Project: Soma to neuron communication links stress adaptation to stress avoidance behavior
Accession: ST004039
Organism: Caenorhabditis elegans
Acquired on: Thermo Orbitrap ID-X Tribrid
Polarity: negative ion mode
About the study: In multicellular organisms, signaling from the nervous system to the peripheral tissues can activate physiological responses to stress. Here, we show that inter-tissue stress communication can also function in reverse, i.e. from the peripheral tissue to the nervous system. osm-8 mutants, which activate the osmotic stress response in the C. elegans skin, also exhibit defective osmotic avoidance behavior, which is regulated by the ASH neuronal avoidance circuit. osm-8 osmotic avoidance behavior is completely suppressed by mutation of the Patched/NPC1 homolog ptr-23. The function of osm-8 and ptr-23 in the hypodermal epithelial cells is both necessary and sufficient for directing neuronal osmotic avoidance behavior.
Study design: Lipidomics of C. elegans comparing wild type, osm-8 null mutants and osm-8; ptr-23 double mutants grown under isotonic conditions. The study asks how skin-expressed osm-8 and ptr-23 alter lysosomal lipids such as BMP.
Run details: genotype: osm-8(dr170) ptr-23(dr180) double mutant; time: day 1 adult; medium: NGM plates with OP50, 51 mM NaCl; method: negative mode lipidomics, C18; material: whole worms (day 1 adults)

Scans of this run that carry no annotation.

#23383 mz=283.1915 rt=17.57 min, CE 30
{"peaks": [
  {"mz": 201.0252, "intensity": 999}
]}

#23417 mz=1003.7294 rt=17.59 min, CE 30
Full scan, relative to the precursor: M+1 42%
{"peaks": [
  {"mz": 847.6848, "intensity": 280},
  {"mz": 798.6004, "intensity": 157},
  {"mz": 594.7163, "intensity": 130},
  {"mz": 464.9903, "intensity": 121},
  {"mz": 311.6622, "intensity": 125},
  {"mz": 295.2626, "intensity": 192},
  {"mz": 143.9057, "intensity": 112},
  {"mz": 141.0168, "intensity": 999}
]}

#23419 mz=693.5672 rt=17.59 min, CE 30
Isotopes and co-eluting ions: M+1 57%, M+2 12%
{"peaks": [
  {"mz": 590.2065, "intensity": 746},
  {"mz": 281.2599, "intensity": 579},
  {"mz": 248.8848, "intensity": 641},
  {"mz": 100.9341, "intensity": 999}
]}

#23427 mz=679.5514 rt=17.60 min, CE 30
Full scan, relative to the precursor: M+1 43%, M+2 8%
{"peaks": [
  {"mz": 636.5953, "intensity": 933},
  {"mz": 455.8176, "intensity": 809},
  {"mz": 369.2065, "intensity": 999},
  {"mz": 333.1894, "intensity": 863}
]}

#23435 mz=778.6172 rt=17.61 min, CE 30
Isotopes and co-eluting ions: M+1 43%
{"peaks": [
  {"mz": 141.0168, "intensity": 999},
  {"mz": 82.8732, "intensity": 106}
]}

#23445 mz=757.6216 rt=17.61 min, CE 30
{"peaks": [
  {"mz": 757.6254, "intensity": 999},
  {"mz": 636.5981, "intensity": 578},
  {"mz": 613.3592, "intensity": 145},
  {"mz": 605.5049, "intensity": 145},
  {"mz": 429.8310, "intensity": 140},
  {"mz": 309.2791, "intensity": 220},
  {"mz": 295.2645, "intensity": 240},
  {"mz": 244.0782, "intensity": 129},
  {"mz": 140.0126, "intensity": 409},
  {"mz": 121.0301, "intensity": 456},
  {"mz": 100.9339, "intensity": 210}
]}

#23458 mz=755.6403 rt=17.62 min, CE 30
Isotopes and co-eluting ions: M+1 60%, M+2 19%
{"peaks": [
  {"mz": 309.2815, "intensity": 599},
  {"mz": 295.2659, "intensity": 683},
  {"mz": 193.9072, "intensity": 352},
  {"mz": 158.9761, "intensity": 927},
  {"mz": 130.9357, "intensity": 270},
  {"mz": 101.9339, "intensity": 358},
  {"mz": 100.9339, "intensity": 999}
]}

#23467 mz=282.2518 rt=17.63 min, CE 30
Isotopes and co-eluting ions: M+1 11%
{"peaks": [
  {"mz": 282.2521, "intensity": 999},
  {"mz": 201.0261, "intensity": 158},
  {"mz": 84.8943, "intensity": 73},
  {"mz": 71.8952, "intensity": 76}
]}

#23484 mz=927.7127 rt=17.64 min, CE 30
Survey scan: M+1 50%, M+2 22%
{"peaks": [
  {"mz": 791.2309, "intensity": 891},
  {"mz": 609.8491, "intensity": 999},
  {"mz": 152.2877, "intensity": 939}
]}

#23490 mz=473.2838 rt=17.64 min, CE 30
{"peaks": [
  {"mz": 473.2803, "intensity": 999},
  {"mz": 405.7123, "intensity": 79},
  {"mz": 108.8731, "intensity": 73},
  {"mz": 59.0136, "intensity": 426},
  {"mz": 56.9664, "intensity": 86}
]}

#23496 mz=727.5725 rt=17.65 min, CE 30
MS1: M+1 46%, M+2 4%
{"peaks": [
  {"mz": 668.6201, "intensity": 999},
  {"mz": 438.3962, "intensity": 75},
  {"mz": 426.3974, "intensity": 78},
  {"mz": 408.3889, "intensity": 31},
  {"mz": 383.3534, "intensity": 123},
  {"mz": 283.3015, "intensity": 35},
  {"mz": 283.2644, "intensity": 410},
  {"mz": 281.2495, "intensity": 97},
  {"mz": 255.2330, "intensity": 429},
  {"mz": 253.2202, "intensity": 44},
  {"mz": 163.0612, "intensity": 151}
]}

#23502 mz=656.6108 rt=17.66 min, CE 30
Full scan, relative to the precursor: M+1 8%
{"peaks": [
  {"mz": 597.5900, "intensity": 999},
  {"mz": 409.5485, "intensity": 365},
  {"mz": 302.6247, "intensity": 361},
  {"mz": 193.7160, "intensity": 351},
  {"mz": 182.3022, "intensity": 343},
  {"mz": 178.3806, "intensity": 329},
  {"mz": 173.3250, "intensity": 390},
  {"mz": 137.6868, "intensity": 351},
  {"mz": 131.9800, "intensity": 328},
  {"mz": 121.5758, "intensity": 330}
]}
